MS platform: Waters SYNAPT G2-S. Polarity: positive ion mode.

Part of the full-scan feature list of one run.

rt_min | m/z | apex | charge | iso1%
14.49 | 1099.667 | 5.5e3 | - | -
14.49 | 1021.186 | 5.4e3 | - | -
14.49 | 843.622 | 4.0e3 | - | -
14.49 | 940.691 | 3.6e3 | - | -
14.49 | 954.652 | 3.5e3 | 1 | 73
14.49 | 1022.049 | 3.4e3 | - | -
14.49 | 893.043 | 3.3e3 | - | -
14.49 | 957.680 | 2.8e3 | - | -
14.53 | 98.962 | 4.6e4 | - | -
14.53 | 139.989 | 2.5e4 | - | -
14.53 | 100.957 | 1.7e4 | - | -
14.53 | 124.965 | 9.8e3 | - | -
14.53 | 793.925 | 4.4e3 | 2 | 76
14.53 | 955.843 | 4.1e3 | - | -
14.53 | 752.826 | 3.7e3 | - | -
14.53 | 892.850 | 3.5e3 | - | -
14.53 | 752.193 | 3.3e3 | - | -
14.53 | 753.140 | 2.8e3 | - | -
14.53 | 895.665 | 2.7e3 | - | -
14.53 | 952.435 | 2.4e3 | - | -
14.53 | 891.545 | 2.1e3 | - | -
14.53 | 840.692 | 2.1e3 | - | -
14.53 | 843.272 | 1.9e3 | - | -
14.56 | 794.705 | 9.5e3 | - | -
14.56 | 840.452 | 6.3e3 | - | -
14.56 | 794.927 | 6.3e3 | - | -
14.56 | 793.813 | 5.7e3 | - | -
14.56 | 752.933 | 5.3e3 | - | -
14.56 | 894.483 | 4.8e3 | - | -
14.56 | 793.533 | 4.2e3 | 3 | 104
14.56 | 752.879 | 4.2e3 | - | -
14.56 | 84.960 | 4.1e3 | - | -
14.56 | 894.409 | 3.8e3 | - | -
14.56 | 794.988 | 3.4e3 | - | -
14.56 | 893.107 | 3.1e3 | - | -
14.56 | 892.726 | 2.9e3 | - | -
14.56 | 897.414 | 2.9e3 | - | -
14.60 | 841.510 | 1.5e4 | - | -
14.60 | 841.334 | 1.4e4 | - | -
14.60 | 841.275 | 1.4e4 | - | -
14.60 | 841.568 | 1.2e4 | - | -
14.60 | 894.230 | 1.1e4 | - | -
14.60 | 794.593 | 1.1e4 | - | -
14.60 | 841.625 | 1.0e4 | - | -
14.60 | 794.759 | 9.1e3 | - | -
14.60 | 841.216 | 9.0e3 | - | -
14.60 | 794.815 | 8.7e3 | - | -
14.60 | 841.688 | 7.4e3 | - | -
14.60 | 841.744 | 5.9e3 | - | -
14.60 | 893.604 | 5.5e3 | - | -
14.60 | 793.649 | 5.0e3 | 3 | 84
14.60 | 753.087 | 4.5e3 | - | -
14.60 | 753.196 | 4.5e3 | - | -
14.60 | 841.040 | 4.1e3 | - | -
14.60 | 840.570 | 3.9e3 | - | -
14.60 | 752.037 | 3.9e3 | - | -
14.60 | 953.111 | 3.5e3 | - | -
14.60 | 752.135 | 3.4e3 | - | -
14.60 | 952.244 | 3.3e3 | - | -
14.60 | 895.724 | 3.1e3 | - | -
14.60 | 894.345 | 3.0e3 | - | -
14.60 | 795.092 | 2.8e3 | - | -
14.60 | 956.236 | 2.6e3 | - | -
14.60 | 550.004 | 2.5e3 | - | -
14.60 | 795.145 | 2.5e3 | - | -
14.64 | 841.391 | 1.5e4 | - | -
14.64 | 794.648 | 1.0e4 | - | -
14.64 | 953.717 | 7.9e3 | - | -
14.64 | 794.537 | 7.3e3 | 3 | 130
14.64 | 753.038 | 6.9e3 | - | -
14.64 | 840.273 | 6.9e3 | - | -
14.64 | 752.983 | 6.7e3 | - | -
14.64 | 840.509 | 6.1e3 | - | -
14.64 | 793.757 | 5.1e3 | - | -
14.64 | 840.333 | 4.9e3 | - | -
14.64 | 953.848 | 4.8e3 | - | -
14.64 | 841.100 | 4.5e3 | - | -
14.64 | 840.217 | 4.0e3 | - | -
14.64 | 751.978 | 3.5e3 | - | -
14.64 | 714.538 | 3.5e3 | - | -
